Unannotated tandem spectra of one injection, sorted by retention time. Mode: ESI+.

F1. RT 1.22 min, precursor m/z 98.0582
53.0315 0.16, 68.0426 0.26, 69.0482 0.06, 70.0573 1.00, 71.0621 0.05,
72.9283 0.10, 80.0406 0.05

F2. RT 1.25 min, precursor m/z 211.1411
70.0607 1.00, 71.0615 0.24, 73.0788 0.07, 86.0907 0.30, 98.0564 0.06,
115.0291 0.35, 129.0925 0.06, 138.1208 0.05, 141.0946 0.14, 145.0748 0.12,
183.1386 0.07

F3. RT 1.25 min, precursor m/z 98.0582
55.9297 0.08, 60.9777 0.11, 68.0459 0.35, 69.9763 0.07, 70.0588 1.00,
70.9344 0.10, 71.9241 0.11, 72.9296 0.14

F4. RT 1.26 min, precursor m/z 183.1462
52.0239 0.45, 55.0135 0.86, 55.0214 0.47, 56.9586 0.30, 57.9805 0.29,
58.0571 0.30, 69.0499 0.73, 69.0635 0.77, 70.0256 0.39, 70.0576 1.00,
70.9877 0.30, 110.0566 0.38, 112.0709 0.43, 115.0506 0.29, 128.0511 0.50,
140.0410 0.30, 151.9841 0.35, 170.0861 0.53

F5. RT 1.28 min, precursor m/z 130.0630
58.0591 0.04, 59.0649 0.13, 60.0694 0.10, 77.0321 1.00, 78.0332 0.12,
85.0243 0.06, 102.0333 0.12, 103.0469 0.99, 104.0413 0.04, 115.0504 0.09,
117.0484 0.20, 118.0526 0.08, 128.0403 0.11

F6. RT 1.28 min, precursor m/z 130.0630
51.0164 0.49, 58.0587 0.07, 76.0278 0.04, 77.0322 1.00, 78.0346 0.14,
102.0408 0.07, 103.0470 0.09, 117.0508 0.05

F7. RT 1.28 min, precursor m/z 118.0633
51.0169 0.89, 58.0589 0.05, 65.0332 0.28, 77.0317 1.00, 89.0329 0.05,
91.0469 0.34, 103.0457 0.06

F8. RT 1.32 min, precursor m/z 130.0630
58.0598 0.09, 59.0681 0.03, 60.0770 0.02, 61.0041 0.03, 77.0341 0.29,
78.0390 0.02, 79.0490 0.02, 102.0392 0.03, 103.0490 0.41, 104.0558 0.02,
114.9979 0.10, 128.0433 0.09, 130.0601 1.00

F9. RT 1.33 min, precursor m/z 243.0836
70.0597 0.16, 98.0527 0.09, 105.0624 0.09, 120.0749 0.39, 145.0647 0.05,
146.0935 0.05, 154.0654 0.06, 172.0286 0.06, 172.0806 0.79, 173.0859 0.06,
174.0177 0.08, 179.0319 0.06, 198.0585 0.76, 199.0616 0.26, 200.0717 0.16,
201.0802 0.07, 216.0717 0.05, 243.0815 1.00

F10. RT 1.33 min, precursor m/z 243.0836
77.0330 0.31, 91.0468 0.21, 103.0499 1.00, 104.0449 0.21, 110.0584 0.15,
116.0459 0.45, 118.0587 0.57, 120.0760 0.16, 127.0484 0.20, 130.0604 0.36,
145.0712 0.49, 157.0634 0.16, 170.0660 0.76, 171.0691 0.31, 172.0848 0.23,
174.0842 0.14, 197.0879 0.17, 198.0585 0.39

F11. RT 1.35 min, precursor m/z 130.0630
51.0211 0.76, 52.0243 0.09, 55.0498 0.06, 58.0643 0.71, 59.0694 0.23,
66.0425 0.08, 72.9539 0.13, 75.0204 0.06, 76.0147 0.08, 77.0355 1.00,
78.0392 0.16, 91.0523 0.11, 93.0557 0.05, 102.0406 0.14, 106.0606 0.14,
115.0454 0.21

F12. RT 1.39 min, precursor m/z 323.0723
110.0524 0.05, 137.0579 0.02, 144.0756 0.01, 166.0819 0.02, 167.0958 0.02,
180.0361 0.02, 191.0263 0.01, 193.0880 0.02, 207.1083 0.04, 213.0503 0.02,
216.0559 0.02, 218.0482 0.02, 259.0714 0.07, 293.0752 0.03, 305.0962 0.02,
308.1267 0.01, 308.1613 0.02, 323.0712 1.00

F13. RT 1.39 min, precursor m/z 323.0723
72.0777 0.09, 95.0400 0.07, 97.0564 0.06, 107.0436 0.08, 117.0628 0.08,
152.0604 0.10, 182.1084 0.07, 185.1136 0.12, 189.0275 0.52, 215.0433 0.24,
216.0525 0.23, 217.0520 0.08, 243.0783 0.07, 245.0523 0.12, 259.0732 0.20,
308.0446 0.06, 309.0469 0.07, 323.0697 1.00

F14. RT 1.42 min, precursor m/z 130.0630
51.0195 0.66, 58.0618 0.19, 75.0194 0.06, 76.0264 0.07, 77.0351 1.00,
78.0399 0.07, 103.0490 0.13, 104.0491 0.09

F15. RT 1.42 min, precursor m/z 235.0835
70.0635 0.01, 91.0504 0.03, 113.0746 0.01, 130.0562 0.01, 152.0592 0.01,
154.0802 0.02, 189.1236 0.01, 195.0769 0.03, 203.0726 0.01, 206.0746 0.08,
207.0806 0.02, 207.1120 0.01, 207.1419 0.01, 209.1067 0.01, 218.0514 0.02,
235.0830 1.00

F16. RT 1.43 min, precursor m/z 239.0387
60.9855 0.25, 77.0330 0.14, 78.0250 0.16, 98.9966 0.17, 117.0471 0.19,
124.0894 0.27, 130.0600 1.00, 131.0628 0.22, 131.8897 0.21, 135.0839 0.16,
144.0807 0.27, 168.0574 0.16, 172.0518 0.24, 172.0798 0.29, 178.0492 0.17,
182.0132 0.21, 184.0730 0.16, 199.0455 0.21

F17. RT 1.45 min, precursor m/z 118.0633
51.0175 0.10, 62.0099 0.07, 63.0164 0.22, 64.0234 0.05, 65.0324 1.00,
66.0354 0.17, 67.0250 0.04, 89.0306 0.20, 90.0401 0.22, 91.0480 0.95,
92.0494 0.04

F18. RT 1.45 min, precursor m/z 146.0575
91.0461 0.10, 118.0582 1.00, 119.0398 0.04, 119.0597 0.08

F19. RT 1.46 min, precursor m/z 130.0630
51.0163 0.22, 54.0285 0.14, 55.9285 0.11, 58.0586 1.00, 59.0682 0.28,
61.0021 0.08, 63.0169 0.10, 76.0220 0.15, 76.9962 0.08, 77.0327 0.61,
78.0329 0.12, 89.0310 0.10, 91.0471 0.07, 102.0264 0.06, 115.0434 0.11

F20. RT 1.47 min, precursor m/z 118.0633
51.0198 0.06, 58.0623 0.07, 59.0711 0.09, 65.0338 0.07, 69.0415 0.09,
70.9914 0.09, 77.0349 0.13, 90.8985 0.04, 91.0536 1.00, 92.0568 0.11,
103.0491 0.07, 118.0626 0.45

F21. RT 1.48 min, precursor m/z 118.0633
52.0250 0.15, 58.0640 0.08, 59.0695 0.08, 63.0215 0.12, 65.0363 1.00,
66.0396 0.06, 89.0361 0.12, 90.0424 0.45, 91.0537 0.47, 116.0460 0.16

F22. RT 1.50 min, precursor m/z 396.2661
159.0877 0.03, 211.0798 0.03, 229.0404 0.03, 265.0672 0.02, 283.0535 0.01,
299.0812 0.04, 319.0806 0.06, 332.2560 0.04, 350.1699 0.02, 355.1901 0.08,
366.1093 0.03, 368.1019 0.03, 379.0741 0.07, 379.1393 0.03, 380.1724 0.03,
381.2278 0.03, 383.2368 0.03, 396.2674 1.00

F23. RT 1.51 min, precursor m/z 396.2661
123.1127 0.06, 134.0575 0.07, 143.0291 0.14, 163.1441 0.09, 192.1436 0.08,
204.0370 0.06, 228.0569 0.10, 261.0660 0.08, 265.0169 0.09, 265.0688 0.25,
280.0863 0.09, 294.0943 0.11, 349.1633 0.09, 352.0496 0.11, 355.1644 0.11,
379.1178 0.09, 382.1095 0.08, 396.2683 1.00

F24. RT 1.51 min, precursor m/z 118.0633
59.0738 0.06, 62.9284 0.02, 77.0379 0.04, 78.0329 0.03, 79.0527 0.05,
80.0596 0.04, 90.9031 0.01, 91.0522 0.18, 92.0508 0.03, 93.0316 0.02,
93.0682 0.03, 93.9243 0.02, 94.0409 0.03, 103.0535 0.04, 104.0509 0.05,
105.0652 0.02, 118.0634 1.00

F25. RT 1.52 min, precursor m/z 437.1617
81.0661 0.06, 137.0423 0.04, 147.0779 0.05, 170.0226 0.08, 210.0864 0.07,
220.0602 0.03, 245.1594 0.05, 277.0583 0.05, 283.0695 0.04, 291.0742 0.11,
323.0551 0.03, 351.1028 0.06, 395.1304 0.06, 419.1676 0.04, 421.1016 0.05,
422.0807 0.08, 434.7329 0.04, 437.1654 1.00

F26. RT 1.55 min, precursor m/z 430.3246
98.0939 0.14, 117.0633 0.03, 122.0544 0.03, 125.0580 0.03, 125.0922 0.04,
196.0299 0.03, 205.0741 0.03, 214.1492 0.04, 219.1829 0.04, 227.1422 0.03,
248.0632 0.03, 272.0729 0.04, 283.1135 0.03, 299.0991 0.03, 300.2704 0.03,
328.1081 0.03, 360.0827 0.03, 430.3278 1.00

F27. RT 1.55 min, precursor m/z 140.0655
52.9980 0.04, 55.0145 0.05, 55.0513 0.04, 70.0259 0.04, 80.9900 0.06,
81.0525 0.10, 83.0465 0.04, 86.0925 0.03, 90.0330 0.02, 96.0752 0.41,
97.0767 0.09, 113.0363 0.03, 115.0519 0.07, 140.0652 1.00

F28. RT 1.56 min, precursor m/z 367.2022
59.0468 0.05, 60.0517 0.02, 117.0843 0.03, 175.1287 0.08, 193.1356 0.03,
207.9839 0.02, 211.0745 0.02, 217.0854 0.02, 237.0833 0.02, 253.1036 0.02,
253.1320 0.03, 278.0300 0.03, 299.0431 0.02, 325.1633 0.02, 331.2427 0.03,
339.1282 0.02, 352.1968 0.02, 367.2054 1.00

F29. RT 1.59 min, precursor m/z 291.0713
84.0461 0.05, 110.0971 0.06, 121.0942 0.04, 131.0783 0.05, 136.1111 0.05,
145.0946 0.06, 151.1059 0.05, 153.0793 0.06, 195.0861 0.05, 247.1321 0.04,
251.0613 0.05, 257.1840 0.05, 263.0739 1.00, 264.0764 0.36, 265.0731 0.05,
273.1761 0.05, 275.1913 0.06, 291.0717 0.16

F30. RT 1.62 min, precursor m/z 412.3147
72.0756 0.07, 86.0934 0.05, 110.0557 0.04, 152.0640 0.08, 200.0741 0.07,
219.0806 0.05, 224.0636 0.05, 259.0577 0.04, 271.1556 0.06, 287.0995 0.04,
315.1311 0.06, 340.1554 0.05, 348.2102 0.05, 352.1186 0.05, 356.1154 0.08,
379.1170 0.04, 386.0982 0.07, 412.3176 1.00

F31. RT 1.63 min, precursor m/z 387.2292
57.0692 0.48, 68.0467 0.62, 91.0524 0.66, 93.0631 0.58, 95.0477 0.91,
105.0297 0.98, 105.0669 0.95, 118.0381 0.59, 123.0796 0.51, 125.0746 1.00,
130.0579 0.48, 137.0590 0.83, 174.1248 0.77, 186.0849 0.66, 191.1122 0.53,
194.0892 0.58, 274.1065 0.53, 318.1145 0.82

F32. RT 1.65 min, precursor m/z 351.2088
108.0373 0.02, 137.0535 0.01, 181.0704 0.02, 226.0955 0.01, 246.0676 0.01,
276.0961 0.01, 307.0792 0.02, 310.0915 0.01, 336.1154 0.02, 351.2087 1.00

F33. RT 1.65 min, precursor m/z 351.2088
112.0835 0.07, 149.0656 0.04, 169.0699 0.09, 174.0456 0.05, 221.0660 0.06,
225.1087 0.04, 235.0947 0.06, 248.1530 0.03, 249.1354 0.04, 251.0701 0.05,
275.1357 0.08, 292.0877 0.04, 293.1152 0.05, 307.1451 0.03, 313.1641 0.04,
333.1864 0.04, 336.1295 0.04, 351.2077 1.00

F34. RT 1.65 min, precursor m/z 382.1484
105.0281 0.05, 156.0737 0.02, 182.0455 0.07, 184.0387 0.02, 201.1111 0.02,
216.0451 0.02, 231.0604 0.02, 233.1163 0.03, 235.9681 0.03, 250.1084 0.11,
251.1048 0.03, 252.1032 0.02, 275.0642 0.03, 325.1204 0.02, 328.1854 0.05,
331.0763 0.03, 365.2542 0.04, 382.1491 1.00

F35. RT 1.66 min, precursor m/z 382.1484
55.0289 0.10, 57.0316 0.13, 91.0516 0.08, 106.0336 0.10, 116.0661 0.07,
120.0757 0.07, 134.0432 0.20, 160.0349 0.08, 163.0804 0.05, 165.0552 0.06,
171.1116 0.07, 173.0570 0.08, 182.0452 1.00, 183.0465 0.17, 184.0381 0.07,
186.0901 0.07, 194.0441 0.28, 366.0880 0.06

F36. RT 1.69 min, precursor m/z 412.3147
86.0977 0.22, 106.0690 0.14, 133.1007 0.06, 157.1313 0.17, 172.1363 0.07,
213.1019 0.09, 225.1157 0.06, 226.1495 0.06, 243.1271 0.08, 257.0987 0.11,
315.7071 0.06, 323.1187 0.07, 324.0944 0.09, 330.1285 0.07, 353.0611 0.08,
395.0974 0.11, 395.1605 0.10, 412.3159 1.00

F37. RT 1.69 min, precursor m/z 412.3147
62.9806 0.25, 67.0513 0.62, 70.0621 0.43, 80.0474 0.22, 86.0941 0.23,
98.0939 1.00, 119.0851 0.20, 206.0763 0.21, 234.0322 0.19, 236.1012 0.40,
279.0723 0.24, 281.0793 0.25, 325.1101 0.33, 331.2706 0.20, 353.1086 0.26,
357.0823 0.21, 396.3205 0.19, 412.3175 0.90

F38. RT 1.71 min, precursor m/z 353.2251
125.0646 0.71, 133.9749 1.00, 325.1711 0.37

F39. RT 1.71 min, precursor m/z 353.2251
73.0011 0.63, 189.0135 0.57, 195.0304 0.69, 211.0119 0.30, 235.0755 0.12,
246.9504 1.00, 265.0798 0.41, 276.1840 0.30, 308.0292 0.70, 335.1611 0.29,
336.1432 0.10, 337.0710 0.39

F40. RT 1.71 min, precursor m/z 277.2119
55.0163 0.72, 56.0147 0.47, 67.0113 1.00, 69.0267 0.44, 71.0430 0.59,
79.0112 0.37, 81.0218 0.47, 91.0071 0.55, 93.0214 0.45, 95.0360 0.83,
107.0374 0.31, 109.0511 0.62, 123.9859 0.42, 125.0067 0.42, 133.0498 0.30,
145.0493 0.31, 148.0303 0.31, 171.0656 0.37

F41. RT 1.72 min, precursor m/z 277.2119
50.9826 0.32, 52.9990 0.37, 54.0011 0.55, 54.9754 0.30, 55.0130 0.57,
56.0170 0.58, 67.0113 1.00, 69.0278 0.55, 76.9930 0.32, 80.9875 0.32,
81.0240 0.76, 93.0208 0.74, 94.9994 0.34, 105.0240 0.34, 109.0500 0.35,
117.0152 0.27, 178.0387 0.32, 206.0236 0.26

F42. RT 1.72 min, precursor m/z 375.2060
262.0146 0.90, 265.0454 0.23, 329.1254 0.84, 330.1776 0.50, 330.9761 0.76,
339.1680 0.93, 348.0289 1.00, 357.0328 0.77

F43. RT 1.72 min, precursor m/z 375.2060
70.0227 0.41, 107.0333 0.57, 113.0098 0.72, 125.0419 0.40, 216.0154 0.57,
217.0219 0.44, 261.1317 0.43, 264.0342 0.47, 264.0559 0.46, 265.1338 0.54,
273.1122 0.61, 273.9960 0.73, 296.1039 0.54, 314.1228 1.00, 330.1172 0.47,
339.1299 0.92, 357.1450 0.72, 362.0706 0.72

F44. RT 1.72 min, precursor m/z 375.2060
68.9897 0.28, 106.9981 0.46, 110.0129 0.75, 118.0190 0.31, 121.0116 1.00,
146.9882 0.28, 164.0155 0.29, 192.0194 0.29, 201.1052 0.47, 214.9997 0.41,
221.0811 0.63, 228.0296 0.42, 232.0390 0.92, 266.0311 0.45, 268.0268 0.28,
300.9620 0.60, 311.0629 0.39, 359.1038 0.31

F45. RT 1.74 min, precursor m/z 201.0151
53.0004 0.04, 75.0246 0.08, 77.0386 0.12, 89.0381 0.46, 101.0395 0.05,
105.0339 0.39, 106.0346 0.11, 117.0302 0.08, 129.0525 0.06, 144.0783 0.04,
149.0198 0.20, 173.0235 1.00, 174.0232 0.18, 184.0697 0.05

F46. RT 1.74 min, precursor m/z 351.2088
109.0462 0.01, 215.1129 0.01, 256.1814 0.01, 266.2044 0.03, 266.9995 0.01,
287.1533 0.01, 289.0160 0.02, 317.2104 0.02, 333.0845 0.02, 333.1931 0.02,
351.2120 1.00

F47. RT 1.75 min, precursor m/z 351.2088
91.0513 0.04, 107.0652 0.04, 139.0857 0.05, 147.0493 0.06, 165.0720 0.04,
182.1505 0.03, 195.0971 0.04, 199.0877 0.03, 261.0508 0.04, 269.1467 0.03,
276.1445 0.03, 287.1593 0.06, 291.1476 0.07, 309.1491 0.06, 323.1457 0.07,
326.1026 0.04, 334.1436 0.04, 351.2135 1.00

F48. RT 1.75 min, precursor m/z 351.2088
55.0164 0.27, 62.9812 0.26, 83.0460 0.60, 91.0524 0.76, 95.0843 0.33,
125.0657 0.52, 130.0599 0.31, 145.0723 0.80, 149.0935 0.23, 184.0575 1.00,
184.0697 0.99, 200.0929 0.40, 206.0779 0.30, 209.0748 0.36, 210.0562 0.30,
250.0288 0.38, 253.0914 0.29, 296.0883 0.26

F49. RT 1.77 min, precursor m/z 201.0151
81.0647 0.23, 83.0563 0.24, 86.0550 0.13, 88.0840 0.19, 91.0506 0.18,
97.0462 0.19, 105.0259 0.12, 105.0650 0.46, 119.0818 0.25, 120.0723 0.12,
123.0727 0.20, 144.0829 0.29, 145.0875 0.13, 157.8626 0.14, 172.1047 0.24,
173.0153 1.00, 174.0183 0.55, 174.0934 0.28

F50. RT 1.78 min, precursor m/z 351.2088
155.1019 0.01, 193.0318 0.01, 205.1983 0.01, 210.0070 0.01, 236.1491 0.01,
265.0492 0.01, 278.2766 0.01, 283.0149 0.01, 316.2185 0.01, 323.0180 0.01,
324.1894 0.01, 333.1911 0.02, 335.1479 0.01, 335.1779 0.01, 335.2128 0.01,
336.0316 0.01, 336.1828 0.01, 351.2071 1.00

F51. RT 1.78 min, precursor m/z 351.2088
76.0703 0.04, 86.0900 0.05, 153.0963 0.03, 161.0532 0.05, 174.0973 0.05,
184.0683 0.04, 217.0873 0.03, 223.1186 0.04, 232.1043 0.09, 241.0307 0.06,
245.1060 0.04, 275.1544 0.05, 281.1782 0.03, 315.1743 0.04, 333.1887 0.05,
333.2309 0.05, 335.1826 0.04, 351.2087 1.00

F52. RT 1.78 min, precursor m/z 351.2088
55.0480 0.62, 56.0431 0.46, 57.0643 0.55, 69.0639 0.70, 77.0317 0.58,
79.0476 0.57, 91.0491 0.91, 105.0262 0.67, 121.0593 1.00, 133.0103 0.41,
150.0783 0.47, 156.0700 0.43, 170.0486 0.49, 197.0503 0.63, 232.1049 0.41,
238.0777 0.53, 257.0999 0.48, 278.1263 0.60

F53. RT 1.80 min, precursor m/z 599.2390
62.9794 0.09, 140.0644 0.13, 175.1131 0.14, 257.1047 0.04, 268.0937 0.12,
301.1181 0.04, 348.1267 0.04, 356.2212 0.03, 369.0874 0.04, 379.1793 0.04,
465.1855 0.06, 482.1706 0.04, 485.1419 0.06, 508.1591 0.05, 517.0430 0.09,
555.1373 0.04, 556.3121 0.05, 599.2438 1.00

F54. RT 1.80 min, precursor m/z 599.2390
136.9856 0.16, 140.0697 0.19, 154.0784 0.16, 195.1024 0.24, 214.0749 0.13,
265.0909 0.13, 273.0410 0.28, 299.1235 0.23, 329.1883 0.20, 337.1786 0.14,
356.1686 0.13, 406.1652 0.12, 409.1803 0.20, 437.1938 0.87, 438.2018 0.15,
465.1915 0.16, 468.2462 0.18, 599.2404 1.00

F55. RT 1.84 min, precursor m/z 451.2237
97.0625 0.13, 105.0689 0.11, 130.0853 0.17, 157.0447 0.17, 181.1353 0.11,
183.0624 0.30, 184.0596 0.21, 193.1178 0.15, 224.0787 0.09, 225.0687 0.14,
261.1129 0.17, 328.1290 0.26, 333.1601 0.21, 338.1246 0.16, 395.1711 1.00,
396.1570 0.47, 409.1805 0.15, 451.2225 0.94

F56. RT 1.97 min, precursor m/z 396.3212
98.0931 0.04, 151.0668 0.01, 382.2407 0.01, 396.3251 1.00

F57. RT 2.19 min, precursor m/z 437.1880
69.0683 0.33, 86.0959 0.43, 118.0599 0.25, 157.0596 0.31, 169.0440 0.26,
185.1051 0.16, 185.8591 0.41, 188.1083 0.18, 201.0266 0.23, 209.0617 0.35,
271.1300 0.14, 305.1220 0.18, 346.1848 0.14, 409.0733 0.52, 437.1892 1.00

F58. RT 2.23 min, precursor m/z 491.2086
72.0783 0.18, 73.0389 0.11, 74.0433 0.25, 112.0725 0.15, 120.0851 0.16,
151.0845 0.15, 263.0471 0.12, 308.1001 0.12, 338.1343 0.19, 357.1536 0.13,
389.2138 0.12, 391.1638 0.26, 392.1720 0.21, 435.1508 1.00, 436.1623 0.30,
437.1639 0.17, 473.2353 0.13, 491.2089 0.55

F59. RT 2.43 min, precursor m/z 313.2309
213.1212 0.02, 313.2329 1.00

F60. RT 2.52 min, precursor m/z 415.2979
119.0834 0.25, 415.3039 1.00

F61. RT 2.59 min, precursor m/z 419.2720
52.9942 0.32, 55.0459 0.63, 69.0611 0.60, 83.0034 0.39, 95.0379 0.22,
149.1224 0.14, 155.0793 0.26, 171.0502 0.30, 251.0326 0.14, 281.0363 0.15,
362.1889 0.07, 419.2682 1.00

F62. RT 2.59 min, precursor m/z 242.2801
57.0630 0.91, 58.0660 0.13, 71.0785 1.00, 85.0932 0.89, 129.0831 0.10,
224.1650 0.16, 228.1277 0.08

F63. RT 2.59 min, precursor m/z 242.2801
57.0624 1.00, 58.0679 0.04, 69.0610 0.07, 71.0779 0.57, 72.0846 0.05,
73.0186 0.05, 85.0928 0.44

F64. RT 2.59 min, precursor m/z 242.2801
57.0623 1.00, 71.0818 0.17

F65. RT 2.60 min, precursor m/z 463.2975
67.0075 0.02, 155.0150 0.01, 164.0060 0.01, 173.0712 0.03, 177.0979 0.07,
223.0527 0.02, 224.0608 0.01, 335.2103 0.03, 408.2499 0.01, 420.1711 0.01,
446.2722 0.04, 461.5655 0.01, 463.2940 1.00

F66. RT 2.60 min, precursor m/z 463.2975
153.0753 0.02, 182.8981 0.03, 235.1122 0.05, 239.0078 0.01, 253.0650 0.03,
282.1295 0.01, 335.0963 0.01, 337.0632 0.06, 343.1707 0.05, 377.1772 0.04,
399.1823 0.01, 432.1919 0.02, 445.2199 0.02, 463.2937 1.00

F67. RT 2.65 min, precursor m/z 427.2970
111.0436 0.02, 125.0917 0.03, 158.9689 0.01, 271.1486 0.07, 272.1555 0.02,
285.1704 0.01, 289.1687 0.01, 326.9661 0.01, 411.2399 0.01, 411.3049 0.02,
412.3123 0.01, 415.0497 0.02, 427.2997 1.00

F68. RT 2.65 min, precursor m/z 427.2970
60.0803 0.95, 73.0462 1.00, 84.0890 0.48, 85.1031 0.42, 85.9948 0.30,
119.0872 0.47, 147.0658 0.38, 173.0929 0.66, 175.1556 0.11, 324.9919 0.23,
382.0533 0.53

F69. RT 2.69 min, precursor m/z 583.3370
151.0729 0.05, 195.0974 0.10, 237.1427 0.06, 239.0895 0.04, 242.2755 0.04,
253.1007 0.04, 271.1194 0.07, 281.1360 1.00, 282.1371 0.12, 283.1370 0.05,
335.2158 0.16, 351.2092 0.04, 352.2093 0.05, 354.2234 0.04, 583.3444 0.86

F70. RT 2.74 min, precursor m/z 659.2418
215.1095 0.04, 222.2262 0.01, 343.0129 0.03, 366.2279 0.03, 367.1903 0.01,
604.3693 0.03, 615.3811 0.03, 615.5842 0.03, 642.4152 0.01, 655.7910 0.02,
659.2507 1.00

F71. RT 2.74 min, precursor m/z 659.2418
60.0795 0.05, 79.0523 0.06, 125.0987 0.10, 153.1268 0.06, 248.1633 0.07,
276.0565 0.14, 285.1120 0.08, 306.2760 0.08, 308.1426 0.04, 347.0724 0.03,
431.2721 0.06, 493.2085 0.21, 494.2000 0.06, 507.0903 0.10, 525.1832 0.07,
587.2216 0.07, 617.3344 0.06, 659.2487 1.00

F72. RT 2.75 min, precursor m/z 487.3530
73.0294 0.18, 107.0711 0.17, 149.0425 0.17, 219.0534 0.11, 223.0573 0.26,
244.8524 0.15, 259.1381 0.11, 260.9839 0.14, 265.1400 0.09, 353.1403 0.09,
376.1689 0.13, 379.3206 0.06, 400.9830 0.07, 415.2535 0.08, 429.0641 0.07,
453.3125 0.06, 471.4964 0.13, 487.3576 1.00

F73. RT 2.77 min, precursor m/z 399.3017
71.0868 0.06, 120.0472 0.07, 129.9895 0.02, 271.1471 0.05, 273.2181 0.06,
317.1674 0.08, 383.2979 0.06, 397.4059 0.02, 399.3063 1.00

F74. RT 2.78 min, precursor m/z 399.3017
60.0453 0.11, 88.9971 0.07, 95.0841 0.25, 135.1207 0.14, 139.0722 0.11,
140.0443 0.04, 221.9764 0.07, 227.0053 0.08, 264.0721 0.06, 281.2665 0.04,
287.0940 0.04, 300.1305 0.15, 303.1923 0.06, 339.2589 0.09, 370.2248 0.03,
370.2706 0.04, 382.4012 0.04, 399.3072 1.00

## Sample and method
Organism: Antarctic bacteria
Acquired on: Agilent QTOF
Study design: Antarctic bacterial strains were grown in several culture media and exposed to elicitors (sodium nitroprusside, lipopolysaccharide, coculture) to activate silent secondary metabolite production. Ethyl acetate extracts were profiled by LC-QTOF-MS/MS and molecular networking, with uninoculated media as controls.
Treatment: untreated control
Medium: GYA
Title: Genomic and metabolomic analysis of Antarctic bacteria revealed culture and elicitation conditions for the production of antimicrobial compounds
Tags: Metabolome, Antarctic, Bacteria
Repository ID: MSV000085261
